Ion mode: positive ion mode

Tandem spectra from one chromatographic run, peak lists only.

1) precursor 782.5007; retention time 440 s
[89.0601] 1.8
[117.0918] 1.4
[133.0871] 1.5
[144.0750] 0.7
[177.1123] 3.2
[199.1274] 0.7
[221.1410] 0.9
[265.1639] 1.1
[309.1930] 0.7
[313.3119] 1.0
[377.2144] 1.0
[749.4939] 1.5
[749.9960] 1.2
[771.5051] 1.1
[779.5435] 3.3
[780.0218] 15.5
[780.5252] 16.3
[782.5007] 100.0

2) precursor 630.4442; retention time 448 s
[99.0812] 2.3
[117.0914] 7.4
[157.1032] 3.2
[175.1349] 3.9
[177.1145] 2.2
[186.1241] 12.6
[215.1453] 7.6
[233.1734] 3.0
[244.1661] 5.0
[273.1862] 4.2
[302.2093] 2.9
[389.2511] 3.9
[447.2936] 4.0
[505.3307] 2.9
[563.3722] 2.6
[621.4194] 3.2
[628.4081] 100.0
[628.9102] 69.2

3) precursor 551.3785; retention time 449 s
[85.1023] 27.8
[89.0599] 100.0
[117.0897] 22.4
[133.0877] 71.2
[144.0733] 21.1
[166.0896] 21.1
[177.1112] 23.5
[188.1031] 52.4
[210.1171] 33.7
[221.1384] 24.4
[232.1275] 22.5
[254.1442] 22.1
[377.2154] 17.3
[439.2528] 15.2
[548.3455] 50.0
[548.8491] 33.7
[549.3514] 22.3
[551.3850] 16.6

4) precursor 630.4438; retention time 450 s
[81.0316] 20.7
[117.0917] 53.8
[157.1036] 32.7
[175.1335] 40.4
[186.1239] 100.0
[215.1462] 58.0
[233.1752] 25.3
[244.1654] 46.4
[273.1849] 41.2
[291.2161] 17.7
[331.2127] 19.2
[389.2523] 30.1
[447.2919] 47.2
[505.3332] 34.6
[563.3759] 27.0
[621.4211] 25.6
[628.4080] 98.1
[628.9097] 53.5

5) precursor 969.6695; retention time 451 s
[133.0863] 0.6
[965.7162] 2.7
[966.7108] 0.8
[969.6692] 100.0

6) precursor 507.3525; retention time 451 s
[85.1040] 10.0
[89.0589] 100.0
[133.0850] 56.7
[144.0789] 24.9
[166.0896] 62.4
[177.1123] 32.9
[188.1032] 58.2
[210.1166] 24.6
[221.1386] 28.6
[225.2590] 9.6
[232.1266] 10.4
[254.1481] 39.5
[333.1916] 16.1
[384.7465] 13.6
[395.2248] 22.2
[504.3228] 33.1
[504.8185] 25.9
[505.3524] 11.7

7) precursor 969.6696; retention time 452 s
[523.3610] 0.8
[965.7136] 3.4
[966.7269] 1.4
[969.6695] 100.0

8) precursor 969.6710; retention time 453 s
[133.0858] 0.6
[523.3644] 1.1
[965.7244] 2.7
[966.7240] 0.9
[967.7250] 0.5
[969.6694] 100.0

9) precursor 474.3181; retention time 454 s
[80.0544] 1.3
[89.0607] 11.7
[124.0820] 4.6
[133.0868] 11.3
[155.0957] 4.8
[164.1041] 1.5
[177.1151] 7.1
[199.1251] 3.8
[221.1396] 3.7
[243.1559] 1.5
[351.1999] 2.4
[351.7059] 1.5
[426.3687] 1.2
[453.3549] 1.2
[471.3036] 3.0
[471.3615] 4.9
[472.3643] 2.3
[474.3174] 100.0

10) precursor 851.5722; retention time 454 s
[89.0585] 0.9
[117.0931] 0.6
[175.1299] 0.8
[291.2175] 0.7
[793.5628] 7.5
[794.5731] 2.6
[795.5695] 1.3
[847.4796] 0.5
[847.6020] 1.5
[848.0298] 0.5
[848.5481] 0.8
[848.6151] 1.3
[849.5262] 1.4
[849.5568] 1.4
[849.6082] 0.9
[851.5712] 100.0

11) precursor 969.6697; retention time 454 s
[523.3604] 2.4
[524.3653] 1.2
[965.7172] 2.5
[966.7117] 0.6
[966.7520] 0.7
[967.6628] 0.5
[969.6702] 100.0

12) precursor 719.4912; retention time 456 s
[117.0918] 0.6
[133.0854] 0.6
[184.0741] 1.3
[199.1297] 0.5
[291.2109] 0.5
[389.1802] 0.6
[617.4499] 0.5
[661.4874] 12.4
[662.4885] 3.4
[663.4910] 0.9
[715.4834] 2.3
[715.5385] 0.5
[715.9745] 2.6
[716.4587] 1.7
[716.9624] 0.6
[717.4594] 1.7
[717.5055] 1.6
[719.4921] 100.0
